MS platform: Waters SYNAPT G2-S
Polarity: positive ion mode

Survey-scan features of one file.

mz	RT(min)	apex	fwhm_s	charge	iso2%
917.693	11.86	3.7e2	27	-	-
837.780	11.86	3.7e2	8	-	-
773.662	11.86	3.6e2	24	-	-
621.367	11.86	3.6e2	23	-	-
626.661	11.86	3.5e2	32	-	-
827.715	11.86	3.4e2	13	-	-
832.243	11.89	5.1e2	35	1	70
869.690	11.89	4.7e2	8	-	-
733.543	11.89	4.7e2	15	1	-
790.642	11.89	4.4e2	31	-	-
727.538	11.89	3.8e2	11	-	-
570.456	11.89	3.8e2	41	-	-
797.745	11.89	3.7e2	43	-	-
335.168	11.91	4.7e2	15	-	-
866.685	11.91	3.7e2	18	-	-
645.462	11.93	6.0e2	38	-	-
846.693	11.93	5.6e2	11	-	-
719.521	11.93	4.5e2	26	-	-
776.625	11.93	4.2e2	32	-	-
810.741	11.93	4.1e2	4	-	-
816.585	11.93	4.1e2	8	-	-
594.371	11.93	3.6e2	9	-	-
921.732	11.93	3.4e2	24	-	-
822.748	11.94	6.7e2	13	-	-
551.504	11.94	5.4e2	44	-	-
836.769	11.94	5.4e2	14	-	-
728.603	11.94	4.2e2	31	-	-
574.540	11.94	4.1e2	10	-	-
872.718	11.96	4.9e2	3	-	-
733.509	11.96	4.2e2	14	-	-
557.405	11.96	4.2e2	8	-	-
905.684	11.98	4.8e2	19	-	-
831.681	11.99	8.6e2	29	-	-
789.630	11.99	4.9e2	7	-	-
552.637	11.99	3.6e2	38	-	-
271.060	12.01	6.0e2	25	-	-
862.662	12.01	5.8e2	12	1	-
796.744	12.01	5.5e2	10	-	-
638.483	12.01	5.0e2	26	-	-
906.697	12.01	4.5e2	21	1	-
863.658	12.01	4.3e2	11	-	-
313.186	12.01	4.1e2	13	-	-
283.263	12.01	3.8e2	48	-	-
738.571	12.03	5.6e2	51	-	-
495.353	12.03	4.4e2	20	1	-
557.410	12.03	3.8e2	29	-	-
841.668	12.05	6.3e2	30	-	-
473.308	12.05	4.5e2	37	-	-
806.723	12.05	4.4e2	58	-	-
689.471	12.05	3.6e2	6	-	-
818.636	12.06	6.0e2	13	-	-
876.803	12.06	5.0e2	10	-	-
902.727	12.06	4.6e2	10	-	-
855.679	12.06	3.8e2	9	-	-
816.653	12.06	3.7e2	37	-	-
820.731	12.08	5.6e2	12	1	-
689.482	12.08	5.4e2	17	-	-
326.379	12.08	4.5e2	35	-	-
824.774	12.10	6.2e2	17	-	-
789.641	12.10	5.6e2	25	1	-
726.544	12.10	4.9e2	8	-	-
598.628	12.10	3.4e2	21	-	-
855.741	12.10	3.4e2	39	-	-
845.702	12.13	1.4e3	8	-	-
441.297	12.13	1.1e3	19	-	-
824.768	12.13	1.1e3	25	-	-
796.737	12.13	1.0e3	18	1	-
848.768	12.13	7.3e2	12	-	-
523.473	12.13	6.1e2	16	-	-
902.815	12.13	6.0e2	28	-	-
747.560	12.13	5.7e2	8	-	-
829.670	12.13	5.6e2	14	-	-
877.804	12.13	5.2e2	10	-	-
510.325	12.13	5.0e2	6	-	-
881.755	12.13	4.7e2	8	-	-
815.708	12.13	4.6e2	30	1	-
855.686	12.13	4.2e2	28	-	-
895.713	12.13	4.2e2	45	-	-
792.705	12.13	4.0e2	10	-	-
842.670	12.13	3.8e2	30	-	-
891.673	12.13	3.8e2	14	-	-
843.742	12.13	3.7e2	30	-	-
363.311	12.13	3.6e2	44	-	-
458.275	12.13	3.5e2	25	-	-
537.487	12.13	3.5e2	69	-	-
393.298	12.13	3.4e2	36	-	-
445.264	12.14	7.2e2	32	-	-
794.721	12.14	6.6e2	11	1	-
539.374	12.14	5.4e2	9	-	-
686.555	12.14	4.3e2	13	-	-
751.568	12.16	8.3e2	9	2	-
782.571	12.16	4.2e2	19	-	-
770.567	12.16	4.0e2	38	-	-
804.656	12.16	3.7e2	18	-	-
719.516	12.18	5.5e2	9	-	-
495.356	12.18	4.2e2	14	-	-
354.285	12.18	3.7e2	37	-	-
946.758	12.18	3.6e2	48	-	-
694.552	12.18	3.6e2	24	-	-
312.363	12.18	3.6e2	40	-	-
